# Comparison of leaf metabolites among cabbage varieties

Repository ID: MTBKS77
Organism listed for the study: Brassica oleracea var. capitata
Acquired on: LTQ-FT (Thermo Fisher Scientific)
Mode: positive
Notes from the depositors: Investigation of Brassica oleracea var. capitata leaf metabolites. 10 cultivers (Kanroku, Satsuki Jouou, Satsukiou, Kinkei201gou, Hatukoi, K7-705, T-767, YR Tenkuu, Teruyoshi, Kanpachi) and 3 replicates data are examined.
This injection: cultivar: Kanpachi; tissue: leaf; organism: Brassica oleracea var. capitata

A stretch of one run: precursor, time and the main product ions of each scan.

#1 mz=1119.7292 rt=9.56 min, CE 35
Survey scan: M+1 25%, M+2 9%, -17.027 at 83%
peak_mz,Height %
985.9813,100
1055.3574,19

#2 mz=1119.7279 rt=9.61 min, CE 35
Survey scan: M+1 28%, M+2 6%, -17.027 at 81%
peak_mz,Height %
702.8171,82
807.2325,30
1091.4960,100

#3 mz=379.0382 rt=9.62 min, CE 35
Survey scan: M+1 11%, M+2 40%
peak_mz,Height %
309.9605,31
311.0316,100

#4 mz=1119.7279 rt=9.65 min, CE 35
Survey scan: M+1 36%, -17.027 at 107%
peak_mz,Height %
1008.7439,100
1061.9098,36

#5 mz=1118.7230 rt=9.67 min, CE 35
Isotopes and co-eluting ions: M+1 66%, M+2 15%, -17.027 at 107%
peak_mz,Height %
1045.8218,100

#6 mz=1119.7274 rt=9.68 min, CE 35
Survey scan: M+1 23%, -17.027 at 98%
peak_mz,Height %
999.5227,100

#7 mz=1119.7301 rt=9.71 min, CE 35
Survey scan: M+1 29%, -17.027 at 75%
peak_mz,Height %
413.4940,100

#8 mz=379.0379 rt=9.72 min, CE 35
peak_mz,Height %
309.9608,32
310.9972,100

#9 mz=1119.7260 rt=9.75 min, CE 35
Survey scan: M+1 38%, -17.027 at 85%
peak_mz,Height %
988.0441,100

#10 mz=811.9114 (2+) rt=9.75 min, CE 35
peak_mz,Height %
666.2747,13
666.9261,6
680.2457,50
681.0377,22
722.9420,11
723.7051,6
736.7867,100
737.5358,54
788.5882,28
793.7411,13
794.4399,4
802.2037,9
1066.4866,6
1164.5363,7
1165.5798,21
1166.6016,9
1222.5085,7
1223.5493,5

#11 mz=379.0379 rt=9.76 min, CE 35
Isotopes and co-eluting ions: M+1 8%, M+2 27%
peak_mz,Height %
310.0010,31
310.9752,100

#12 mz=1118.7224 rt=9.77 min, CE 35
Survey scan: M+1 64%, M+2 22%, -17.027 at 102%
peak_mz,Height %
779.8660,100

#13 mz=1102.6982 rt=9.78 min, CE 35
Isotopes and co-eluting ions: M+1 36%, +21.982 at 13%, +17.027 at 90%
peak_mz,Height %
339.4137,7
485.2860,24
486.3283,20
487.2385,4
504.3386,7
505.2073,5
535.7745,5
598.3978,5
607.2554,8
608.2158,10
633.5236,5
647.2764,34
648.3959,23
665.2686,100
666.3575,84
745.3541,6
746.4561,6
891.3820,8
892.4470,14
893.4667,7
970.4199,5
971.5104,8
988.4768,4
989.5503,5
1043.3754,7
1044.5885,26
1083.5958,13
1084.7059,41

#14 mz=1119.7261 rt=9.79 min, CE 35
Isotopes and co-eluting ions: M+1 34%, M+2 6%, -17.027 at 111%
peak_mz,Height %
1031.0859,100
1038.4104,30
1061.3153,96

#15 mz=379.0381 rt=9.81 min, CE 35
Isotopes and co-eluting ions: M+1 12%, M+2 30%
peak_mz,Height %
309.9733,32
310.9549,100

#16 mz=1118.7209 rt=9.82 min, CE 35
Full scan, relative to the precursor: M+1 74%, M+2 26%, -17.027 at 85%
peak_mz,Height %
762.4244,100
934.8212,19
1100.8098,29

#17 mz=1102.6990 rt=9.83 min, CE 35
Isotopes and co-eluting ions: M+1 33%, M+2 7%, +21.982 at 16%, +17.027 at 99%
peak_mz,Height %
339.2628,8
485.3224,27
486.2710,17
504.2935,7
607.2637,11
647.2913,27
648.3450,18
665.2990,100
666.2988,61
891.4308,6
892.3330,9
893.2911,6
971.4296,6
989.5922,6
1043.5121,12
1044.5349,13
1074.5352,4
1083.5223,15
1084.5482,31

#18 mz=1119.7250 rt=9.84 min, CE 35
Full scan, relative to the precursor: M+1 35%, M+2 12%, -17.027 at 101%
peak_mz,Height %
669.5135,100

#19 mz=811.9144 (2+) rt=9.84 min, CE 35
peak_mz,Height %
666.2840,10
680.2804,39
681.0245,19
723.1614,13
728.1960,5
737.0202,100
737.9822,15
788.6119,18
793.7448,9
802.2189,8
1066.5901,6
1164.5686,6
1165.5701,14
1166.5979,7
1222.5320,7

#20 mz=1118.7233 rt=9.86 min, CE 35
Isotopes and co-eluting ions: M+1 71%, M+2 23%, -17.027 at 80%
peak_mz,Height %
594.0875,100

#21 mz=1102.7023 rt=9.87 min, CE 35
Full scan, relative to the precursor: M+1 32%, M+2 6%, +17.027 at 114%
peak_mz,Height %
339.2837,6
340.3487,4
357.1349,5
391.3161,4
485.3061,28
486.3218,25
504.2491,6
514.1392,5
536.0077,8
598.2969,5
607.2378,9
632.2711,7
633.4155,4
647.2683,40
648.3472,25
665.2564,100
666.3585,85
874.4420,5
891.3663,8
892.3212,15
893.2385,5
970.6346,8
971.5043,7
989.4027,7
1043.3386,11
1044.3722,29
1083.5845,12
1084.5906,40

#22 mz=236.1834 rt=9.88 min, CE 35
peak_mz,Height %
86.1160,100

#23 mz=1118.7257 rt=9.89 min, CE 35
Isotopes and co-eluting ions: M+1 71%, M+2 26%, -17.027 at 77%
peak_mz,Height %
520.2873,100
681.6471,48
761.1824,34

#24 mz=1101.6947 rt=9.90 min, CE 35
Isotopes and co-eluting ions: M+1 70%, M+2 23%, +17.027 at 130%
peak_mz,Height %
339.3893,4
485.2953,16
486.1593,11
504.3782,4
607.2291,10
647.3102,30
665.2615,100
891.3961,7
892.3212,8
970.4874,6
1043.4283,21
1083.6326,27

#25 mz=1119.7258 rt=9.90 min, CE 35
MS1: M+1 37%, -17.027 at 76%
peak_mz,Height %
591.4073,31
788.1936,100

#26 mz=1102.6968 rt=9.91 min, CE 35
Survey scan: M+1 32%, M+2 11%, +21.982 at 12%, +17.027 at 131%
peak_mz,Height %
339.2735,9
485.2752,25
486.2240,16
487.2543,5
607.3492,6
608.1909,7
647.3167,25
648.4241,22
665.2467,100
666.3545,71
891.4703,5
892.4780,10
893.3916,5
970.6635,7
971.5209,6
989.6648,4
1043.6030,11
1044.5217,19
1083.6438,19
1084.6667,38

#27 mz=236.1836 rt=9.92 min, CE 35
peak_mz,Height %
159.1870,19
166.2029,100
176.1308,19
194.9909,21
204.8531,6
212.7786,6
218.1075,42
219.1966,10

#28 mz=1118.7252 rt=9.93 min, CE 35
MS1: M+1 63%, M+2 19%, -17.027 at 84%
peak_mz,Height %
921.3677,100

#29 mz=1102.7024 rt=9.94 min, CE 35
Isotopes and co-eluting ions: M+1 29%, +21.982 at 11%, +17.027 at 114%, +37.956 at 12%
peak_mz,Height %
339.3488,8
391.2903,5
485.2719,24
486.2436,20
487.3075,4
504.2065,6
607.2496,12
608.2549,5
633.3247,6
647.2592,26
648.3421,27
665.2739,97
666.2801,100
746.3168,6
860.2032,4
891.7845,6
892.4961,12
893.3596,4
971.3525,10
989.4857,8
1043.5460,7
1044.4980,24
1074.5642,5
1083.6099,13
1084.6205,40

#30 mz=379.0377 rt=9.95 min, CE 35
peak_mz,Height %
309.9602,31
310.9720,100

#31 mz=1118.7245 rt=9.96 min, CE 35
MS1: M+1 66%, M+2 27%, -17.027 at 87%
peak_mz,Height %
665.3636,100
902.4508,72

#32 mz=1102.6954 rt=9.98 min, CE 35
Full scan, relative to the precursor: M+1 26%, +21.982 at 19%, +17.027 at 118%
peak_mz,Height %
339.2058,5
485.2915,32
486.2891,16
487.1461,6
504.4128,5
598.4384,4
607.2572,12
608.3400,5
632.3277,6
647.2927,32
648.2465,26
665.3001,100
666.3114,91
874.6058,5
891.3376,6
892.3662,16
893.3230,11
970.4718,4
971.4658,8
989.4546,5
1043.7266,16
1044.5139,29
1083.5137,11
1084.6409,41

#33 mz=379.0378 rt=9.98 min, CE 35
peak_mz,Height %
309.9701,30
310.9604,100

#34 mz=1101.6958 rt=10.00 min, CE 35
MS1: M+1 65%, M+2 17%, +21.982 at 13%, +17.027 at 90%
peak_mz,Height %
339.1819,6
485.4066,16
486.3827,7
504.2651,4
607.3275,9
647.3158,26
665.2392,100
891.4250,8
892.4565,7
970.4041,5
1043.4070,17
1083.4973,26

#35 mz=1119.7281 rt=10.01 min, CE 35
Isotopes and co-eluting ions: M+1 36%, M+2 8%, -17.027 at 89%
peak_mz,Height %
513.0353,98
946.2072,31
1101.7336,100

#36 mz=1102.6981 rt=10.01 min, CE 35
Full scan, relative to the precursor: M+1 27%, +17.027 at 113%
peak_mz,Height %
339.2734,6
485.3516,15
486.3321,17
487.1934,6
504.2721,9
514.3000,4
536.2801,4
607.1746,7
608.2738,4
647.2151,34
648.2991,25
665.2244,100
666.3406,69
891.6038,7
892.4189,15
970.6615,4
971.5215,4
1043.3943,7
1044.3691,24
1083.6207,16
1084.6545,29

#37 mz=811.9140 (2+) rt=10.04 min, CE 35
peak_mz,Height %
666.2658,11
667.0472,6
680.2558,48
680.9211,14
722.8654,11
723.6973,5
728.1680,6
736.8242,100
737.5706,29
788.5133,21
793.7050,11
1066.5011,7
1164.5537,7
1165.5369,16
1166.5566,6
1222.5554,7

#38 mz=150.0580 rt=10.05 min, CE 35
peak_mz,Height %
104.0442,31
133.0123,100

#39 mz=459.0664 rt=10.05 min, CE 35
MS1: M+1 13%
peak_mz,Height %
330.0640,100
441.1340,5

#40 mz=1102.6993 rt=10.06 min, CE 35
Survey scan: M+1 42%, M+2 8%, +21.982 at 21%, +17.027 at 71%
peak_mz,Height %
339.2513,9
485.2355,19
486.2573,18
504.3211,8
514.1343,4
536.1326,6
607.2301,11
608.3124,4
632.3702,5
647.3092,32
648.2838,14
665.2543,100
666.3170,54
746.3850,5
891.6136,7
892.4218,8
893.3818,7
971.4969,6
1043.5164,9
1044.4740,21
1083.5776,21
1084.6216,23

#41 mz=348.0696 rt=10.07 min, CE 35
peak_mz,Height %
119.0585,6
136.0894,100

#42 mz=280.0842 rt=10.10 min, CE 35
peak_mz,Height %
118.0798,100
206.1673,8
244.1440,23
249.1865,13
262.1093,8
263.1891,8
265.0001,4

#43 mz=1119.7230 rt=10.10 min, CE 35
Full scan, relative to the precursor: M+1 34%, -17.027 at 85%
peak_mz,Height %
610.3234,16
908.2817,16
938.5548,100

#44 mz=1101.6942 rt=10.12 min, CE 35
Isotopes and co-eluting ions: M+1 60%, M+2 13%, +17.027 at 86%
peak_mz,Height %
339.1888,4
485.2991,15
486.2209,7
504.2417,6
607.3052,9
647.2773,28
665.3458,100
891.4358,7
892.3707,4
970.4380,7
988.3687,6
1043.3766,16
1083.5510,25

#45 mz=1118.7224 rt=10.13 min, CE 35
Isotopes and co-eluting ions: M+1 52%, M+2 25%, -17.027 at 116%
peak_mz,Height %
622.5505,51
876.2961,96
907.7302,89
962.9036,100
1100.5740,50

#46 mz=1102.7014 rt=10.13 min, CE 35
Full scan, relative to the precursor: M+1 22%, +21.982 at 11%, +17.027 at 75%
peak_mz,Height %
339.0928,7
485.3166,22
486.2871,15
504.1538,5
514.3235,5
607.3331,7
608.4137,5
647.2914,28
648.3177,17
665.2661,100
666.3313,56
745.3397,5
891.3571,6
892.2847,13
893.3629,5
970.6289,5
971.5515,5
1043.5256,10
1044.5535,18
1083.6320,19
1084.5947,34

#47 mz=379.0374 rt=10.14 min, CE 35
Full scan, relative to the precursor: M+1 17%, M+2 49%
peak_mz,Height %
309.9719,33
310.9641,100

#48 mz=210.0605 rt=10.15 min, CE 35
peak_mz,Height %
174.9968,6
192.9842,100

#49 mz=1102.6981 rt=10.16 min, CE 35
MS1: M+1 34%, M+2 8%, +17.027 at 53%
peak_mz,Height %
339.2444,6
485.2790,20
486.2351,13
504.3298,6
598.3218,4
607.2014,9
608.3082,6
647.3273,27
648.3713,19
665.2610,100
666.2933,64
746.3958,5
891.3439,5
892.2310,10
893.1841,4
971.4934,5
989.5767,6
1043.3091,9
1044.3262,26
1074.4408,5
1083.5056,15
1084.5907,33

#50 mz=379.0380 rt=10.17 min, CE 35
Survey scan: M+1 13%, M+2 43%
peak_mz,Height %
309.9995,31
310.9504,100

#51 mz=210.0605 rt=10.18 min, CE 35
peak_mz,Height %
175.0589,6
192.9460,100
